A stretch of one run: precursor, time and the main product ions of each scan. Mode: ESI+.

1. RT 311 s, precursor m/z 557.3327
large: 80.053, 89.058, 102.066, 124.078, 133.084, 144.075, 146.091, 166.089, 177.110, 188.100

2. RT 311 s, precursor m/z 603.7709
large: 89.058, 102.066, 124.079, 133.084, 144.076, 146.092, 155.097, 166.088, 177.110
small: 80.053

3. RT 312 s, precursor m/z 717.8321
large: 89.058, 102.066, 124.079, 133.084, 146.092, 155.097, 166.088, 177.110, 188.100, 221.137

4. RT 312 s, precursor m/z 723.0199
large: 89.058, 102.066, 124.079, 133.084, 146.091, 155.098, 168.106, 177.110, 221.137
small: 166.088

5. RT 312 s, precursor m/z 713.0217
large: 89.058, 102.066, 124.079, 133.084, 144.075, 146.092, 168.104, 177.110, 188.103, 221.135

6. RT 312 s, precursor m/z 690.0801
large: 87.043, 89.058, 102.066, 124.078, 133.084, 144.075, 146.092, 155.096, 177.110, 221.135

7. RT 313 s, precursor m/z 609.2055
large: 73.027, 80.053, 89.058, 102.066, 124.079, 133.084, 144.075, 146.092, 166.088, 177.110

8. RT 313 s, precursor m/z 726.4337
large: 89.058, 102.067, 117.088, 124.079, 133.084, 146.092, 155.097, 177.111, 190.119, 221.136

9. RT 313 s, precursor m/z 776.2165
large: 89.058, 102.066, 124.078, 133.084, 146.093, 155.097, 177.111, 190.117, 199.125, 221.134

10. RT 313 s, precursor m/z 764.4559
large: 89.058, 102.066, 124.079, 133.084, 146.092, 155.095, 166.087, 168.104, 177.110, 221.136

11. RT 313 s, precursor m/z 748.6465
large: 89.058, 102.066, 124.080, 133.084, 146.094, 166.088, 177.110, 188.102, 199.123, 221.137

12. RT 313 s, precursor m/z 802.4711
large: 80.054, 87.042, 89.058, 102.066, 124.078, 133.084, 144.075, 146.092, 155.098, 177.110

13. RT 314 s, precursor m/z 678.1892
large: 80.053, 87.043, 89.058, 102.066, 124.079, 133.084, 144.075, 146.092, 166.088, 177.111

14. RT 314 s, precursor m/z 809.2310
large: 87.042, 89.058, 102.066, 124.079, 133.084, 146.092, 168.105, 177.110, 190.116, 221.137

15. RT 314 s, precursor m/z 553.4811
large: 73.027, 89.058, 102.066, 124.079, 133.084, 144.076, 146.091, 166.088, 168.104, 177.110

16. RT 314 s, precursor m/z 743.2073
large: 80.053, 89.058, 102.066, 124.079, 133.084, 146.093, 155.097, 168.106, 177.110, 221.137

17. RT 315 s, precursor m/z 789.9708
large: 87.043, 89.058, 102.066, 117.090, 124.079, 133.084, 146.092, 168.104, 177.111, 221.138

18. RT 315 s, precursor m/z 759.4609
large: 89.058, 102.066, 124.079, 133.084, 146.093, 166.088, 168.104, 177.110, 199.123, 221.136

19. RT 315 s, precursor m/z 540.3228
large: 73.027, 89.058, 102.065, 124.078, 133.085, 144.074, 146.091, 166.088, 177.110, 210.116

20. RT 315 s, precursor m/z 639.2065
large: 73.027, 80.053, 87.043, 89.058, 102.066, 124.079, 133.084, 146.092, 155.097, 177.111

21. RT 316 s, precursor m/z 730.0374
large: 89.058, 102.066, 124.078, 133.084, 146.092, 155.097, 168.105, 177.110, 221.137
small: 87.042

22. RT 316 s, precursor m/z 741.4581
large: 73.027, 80.053, 89.058, 102.066, 124.079, 133.084, 144.076, 146.092, 155.097, 177.110

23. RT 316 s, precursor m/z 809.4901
large: 89.058, 102.066, 117.090, 124.079, 133.085, 146.092, 155.097, 168.106, 177.110, 221.137

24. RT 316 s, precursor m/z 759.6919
large: 89.058, 102.066, 124.079, 133.084, 144.075, 146.092, 155.097, 168.104, 177.111, 221.136

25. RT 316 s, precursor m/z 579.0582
large: 87.043, 89.058, 102.066, 124.079, 133.084, 144.074, 146.092, 166.088, 177.110
small: 221.136

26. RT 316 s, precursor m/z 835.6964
large: 89.058, 102.065, 117.089, 124.078, 133.084, 146.093, 155.097, 177.110, 221.136, 265.162

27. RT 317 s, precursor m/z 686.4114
large: 73.027, 87.042, 89.058, 102.066, 124.079, 133.084, 144.075, 146.092, 177.110, 221.136

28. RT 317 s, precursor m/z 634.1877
large: 73.028, 80.053, 89.058, 102.066, 124.079, 133.084, 146.092, 155.097, 168.106, 177.110

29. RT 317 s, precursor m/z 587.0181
large: 89.058, 102.066, 124.079, 133.084, 144.074, 146.093, 155.098, 166.089, 177.111
small: 221.137

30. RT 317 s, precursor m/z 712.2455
large: 80.053, 89.058, 102.066, 124.079, 133.084, 146.091, 155.097, 168.104, 177.110, 221.137

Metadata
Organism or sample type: Homo sapiens
Instrument: maXis
Run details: material: feces; clinical group: Crohn's disease
Title: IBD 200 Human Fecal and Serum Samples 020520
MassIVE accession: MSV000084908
